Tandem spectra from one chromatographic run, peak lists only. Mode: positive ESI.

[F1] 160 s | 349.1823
349.182 100
136.060 14
137.044 10
297.486 5

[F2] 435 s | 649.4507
649.450 100
649.372 5

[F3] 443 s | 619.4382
540.006 100
619.439 73
477.989 39
558.017 34
475.992 22
393.969 18
455.985 17
413.977 15
331.953 11
415.972 11
351.960 8
541.008 8
289.940 6
457.980 6
291.938 5
353.955 4
333.949 4
373.963 4

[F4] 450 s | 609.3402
609.339 100
607.326 5

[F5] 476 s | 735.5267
735.523 100

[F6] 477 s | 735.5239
735.524 100

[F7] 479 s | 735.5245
735.524 100
331.212 1
387.243 1
369.229 1
313.204 1
625.470 1

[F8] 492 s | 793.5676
793.566 100

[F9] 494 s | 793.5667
793.567 100

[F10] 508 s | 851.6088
851.610 100

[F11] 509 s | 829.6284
173.152 100
115.111 58
117.090 21
174.155 8
231.195 8
116.114 5
59.049 4
175.133 4
99.079 3
118.094 2
233.171 2

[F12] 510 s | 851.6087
851.609 100

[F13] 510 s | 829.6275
173.152 100
115.111 61
117.090 28
174.156 15
231.194 11
175.132 8
116.114 4
59.050 4
176.135 4
291.212 3
99.081 3
159.134 3
233.171 3
115.082 2
232.198 2
157.118 2

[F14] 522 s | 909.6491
909.651 100

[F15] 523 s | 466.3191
466.319 100
463.317 2
463.816 1

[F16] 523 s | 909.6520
909.651 100

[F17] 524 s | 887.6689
173.152 100
115.111 49
117.090 19
231.194 13
174.155 10
175.132 6
233.172 4
59.050 3
116.112 3
159.137 2
101.095 2
99.079 2
118.093 2
115.076 2
176.134 2
232.201 1

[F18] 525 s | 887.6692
173.152 100
115.111 56
117.090 29
231.194 12
175.131 9
174.156 9
59.051 6
116.113 5
233.172 4
99.081 4
101.096 3
159.137 3
115.074 3
118.095 3
232.196 2
309.227 2
291.208 2
347.283 2

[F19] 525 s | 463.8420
463.310 100

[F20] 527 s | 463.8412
463.308 100

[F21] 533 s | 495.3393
495.341 100
495.580 6
494.569 5

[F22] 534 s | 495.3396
495.340 100
494.567 1

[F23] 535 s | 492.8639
492.329 100

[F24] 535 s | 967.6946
967.694 100
173.155 1

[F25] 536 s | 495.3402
495.340 100
173.155 1

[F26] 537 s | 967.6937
967.695 100
173.152 1
115.112 1

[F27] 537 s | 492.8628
173.152 100
115.106 56
174.156 54
487.323 53
369.261 48
389.247 47

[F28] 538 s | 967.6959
967.694 100
173.154 1

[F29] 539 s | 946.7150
173.153 100
115.111 54
117.089 26
231.194 13
175.131 10
174.157 7
101.096 7
233.175 5
116.115 4
59.052 4
309.226 3
232.200 3
115.075 3
289.236 3
347.279 3
234.180 3

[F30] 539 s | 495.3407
495.341 100

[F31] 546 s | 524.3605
524.362 100
522.599 15
507.411 3

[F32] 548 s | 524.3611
524.362 100
522.597 3

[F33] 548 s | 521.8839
173.151 100
115.110 44
371.236 42
429.285 37
507.410 35
117.090 30

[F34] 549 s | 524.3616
524.362 100
522.596 1
173.153 1

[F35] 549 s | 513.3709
173.151 100
115.112 45
369.262 42
311.218 36
117.089 34
429.283 30
387.271 28
371.239 27
427.299 21
503.353 21
445.311 18
487.328 17
485.346 15
231.194 12
233.175 11
312.222 11
59.051 10
313.201 9

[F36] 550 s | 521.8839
173.153 100
115.112 76
369.261 57
505.339 54
507.418 46
389.251 42
331.208 38
371.243 38
445.313 38
387.272 34
447.288 30

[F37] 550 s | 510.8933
173.153 100
115.111 67
429.283 64
117.090 62
369.260 51
311.219 45
371.239 31
387.271 30
427.302 24
487.326 24
485.347 20
59.051 18
313.201 17
503.358 15
445.315 14
255.155 12
81.032 11
486.351 10

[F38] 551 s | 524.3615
524.362 100
522.597 1

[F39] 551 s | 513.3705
173.152 100
115.111 53
369.259 47
429.284 37
311.220 35
371.242 33
117.090 30
427.307 26
445.313 25
387.271 22
503.355 17
487.329 15
485.344 14
231.195 12
430.287 11
174.156 11
372.243 10
446.314 8

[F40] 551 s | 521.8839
173.152 100
429.282 48
115.110 42
371.247 40
447.293 35
369.259 33
505.339 33
387.268 25
174.155 24

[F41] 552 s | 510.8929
173.152 100
115.111 86
369.261 62
311.219 53
371.241 53
429.285 46
117.089 33
445.311 32
387.271 28
427.304 28
503.356 23
485.342 21
487.323 17
370.265 14
116.113 13
175.131 13
428.306 11
446.318 10

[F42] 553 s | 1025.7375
1025.736 100

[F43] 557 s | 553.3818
553.382 100
550.631 98
551.631 49
298.351 3
551.451 2
551.365 2

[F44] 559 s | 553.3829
553.383 100
550.629 22
551.634 10
298.349 1
173.152 1

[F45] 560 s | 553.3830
553.383 100
550.628 4
551.633 3

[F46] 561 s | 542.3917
173.153 100
115.110 39
371.242 34
369.258 31
117.090 29
429.285 21
311.219 18
445.313 17
387.271 17
485.347 16
427.302 15
503.355 13
231.194 11
313.196 10
174.158 9
487.329 9
175.133 8
81.031 8

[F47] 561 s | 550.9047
173.153 100
115.110 42
429.281 24
175.132 22
371.240 20
117.089 18
503.354 18
427.307 17
369.257 16
389.246 16
231.195 15
311.219 14

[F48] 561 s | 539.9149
173.152 100
115.112 61
429.282 36
369.262 36
117.090 35
387.271 28
371.238 27
311.217 24
445.315 20
485.345 19
487.326 18
427.303 18
231.195 15
174.155 11
313.200 10
81.030 10
282.279 9
503.361 9

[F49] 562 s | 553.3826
553.382 100
550.630 2
551.634 1

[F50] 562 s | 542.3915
173.152 100
115.111 50
369.260 33
311.217 33
117.090 30
371.240 29
429.284 27
427.303 22
387.271 21
445.314 20
231.195 19
485.345 19
487.327 16
503.355 13
174.155 11
313.200 10
81.031 10
372.244 7

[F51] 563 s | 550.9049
173.152 100
115.111 33
231.196 19
369.264 16
487.328 14
505.333 13
117.089 13
387.267 12
311.214 12

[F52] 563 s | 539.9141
173.152 100
115.111 52
369.260 30
429.282 29
117.090 28
311.218 28
371.240 28
445.315 20
427.305 19
485.347 17
387.272 16
487.322 12
231.192 11
503.356 10
116.114 8
313.200 8
59.051 6
81.031 6

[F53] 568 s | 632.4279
632.429 100
631.474 5

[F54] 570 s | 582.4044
582.404 100
558.011 1
553.385 1
173.150 1
579.492 1

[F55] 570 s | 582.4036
582.404 100
173.156 1

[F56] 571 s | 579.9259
173.153 100
115.110 68
117.091 44
447.295 29
369.258 24
430.285 22

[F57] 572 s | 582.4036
582.404 100

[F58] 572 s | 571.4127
173.152 100
115.111 40
117.089 29
429.284 28
311.219 26
371.239 24
369.261 24
427.301 21
387.272 15
231.193 15
487.325 15
445.311 14
59.051 14
485.342 14
543.390 13
174.156 12
503.354 9
561.397 9

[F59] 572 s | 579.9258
173.152 100
115.113 50
563.382 30
369.261 25
427.306 24
231.196 24
429.281 21
311.222 20
371.244 17
117.091 16
447.293 15
185.134 14
577.399 14
485.350 14

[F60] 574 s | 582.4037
582.404 100

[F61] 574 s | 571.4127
173.152 100
115.111 53
429.283 28
117.090 27
369.260 23
371.241 22
311.217 20
445.314 19
387.273 17
231.195 16
485.345 15
487.325 14
427.304 14
543.388 13
503.356 11
174.156 10
255.156 9
561.396 8

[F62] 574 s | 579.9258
173.154 100
115.111 62
371.239 23
117.090 21
311.218 20
369.262 20
231.196 19
445.315 17
505.340 17
485.345 16
387.275 14

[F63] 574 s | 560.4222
117.090 100
175.131 41
173.151 21
282.281 16
99.080 15
310.308 14
115.074 14
59.050 11
233.175 11
115.109 9
157.120 6
174.156 6
176.136 5
87.045 5
299.306 4
118.095 4
159.136 3
135.101 3

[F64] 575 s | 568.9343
173.152 100
115.110 60
369.261 33
117.090 32
429.281 29
371.241 28
311.217 28
310.310 26
282.279 22
445.313 20
387.271 18
427.301 17
231.195 17
487.325 16
485.342 15
543.386 15
503.357 14
283.282 11

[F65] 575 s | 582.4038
582.404 100

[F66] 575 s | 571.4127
173.152 100
115.111 53
369.262 28
117.090 27
371.241 22
429.282 22
311.219 20
387.270 17
231.193 16
543.388 14
445.314 13
427.303 13
485.345 13
174.156 13
487.325 11
503.356 11
81.031 9
561.400 9

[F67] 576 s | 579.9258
173.152 100
115.111 58
369.261 24
117.089 23
429.281 23
311.220 20
371.239 18
563.381 18
231.195 18
427.303 14
485.346 12

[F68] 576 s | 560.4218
117.090 100
175.131 40
173.152 31
115.110 20
59.051 19
115.075 18
233.172 14
99.079 11
118.094 8
282.277 8
310.311 7
231.196 6
87.043 5
157.123 5
176.134 3
299.301 3

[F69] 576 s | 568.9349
173.152 100
115.110 61
117.090 29
429.282 28
369.261 28
371.241 25
311.218 25
427.303 17
231.195 16
445.313 15
387.271 15
487.323 14
485.344 13
543.386 13
310.310 12
503.356 12
282.278 12
313.198 9

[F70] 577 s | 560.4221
117.091 100
175.132 38
173.153 24
115.111 16
59.051 16
115.075 12
233.174 11
99.078 10
310.310 9
282.279 8
118.093 8
176.136 6
87.044 6
157.121 6
174.155 4
116.115 3
135.101 3
291.216 3

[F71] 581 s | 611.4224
611.425 100
582.401 10
582.916 8
609.347 4
583.406 3

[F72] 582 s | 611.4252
611.424 100
609.346 1
582.409 1
582.899 1

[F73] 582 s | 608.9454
371.244 100
173.155 73
607.416 67

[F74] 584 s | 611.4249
611.424 100

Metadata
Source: Mus musculus
MS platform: impact
Method: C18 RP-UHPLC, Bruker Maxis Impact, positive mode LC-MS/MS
